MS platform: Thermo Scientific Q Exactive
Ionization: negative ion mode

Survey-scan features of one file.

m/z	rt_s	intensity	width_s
134.895	64	3.6e4	2
143.916	64	1.6e5	5
161.936	64	1.6e5	5
142.925	64	1.3e5	5
194.906	64	3.5e4	3
141.928	64	3.0e4	3
162.934	65	5.0e4	3
204.942	65	4.2e4	4
654.302	66	2.6e5	4
598.130	67	2.8e5	2
626.271	67	2.5e5	5
746.168	67	2.0e5	2
820.186	67	1.4e5	2
118.927	67	5.9e4	6
534.302	67	2.1e5	4
668.282	67	1.0e5	5
674.147	67	7.8e4	2
655.422	68	3.2e5	7
121.031	68	2.1e5	10
865.502	68	2.1e5	6
507.085	68	2.0e5	5
671.107	68	1.8e5	5
441.303	68	1.8e5	3
433.140	68	1.2e5	4
435.063	68	1.2e5	2
735.118	68	1.1e5	3
676.108	68	9.8e4	3
479.338	68	9.8e4	4
83.050	68	7.8e4	5
373.186	68	6.3e4	4
343.171	68	3.2e5	8
607.095	68	2.9e5	5
455.191	68	2.8e5	3
395.244	68	2.4e5	7
483.222	68	2.2e5	3
581.049	68	1.9e5	5
445.084	68	1.8e5	5
92.022	68	1.5e5	5
443.319	68	1.5e5	7
671.267	68	1.3e5	3
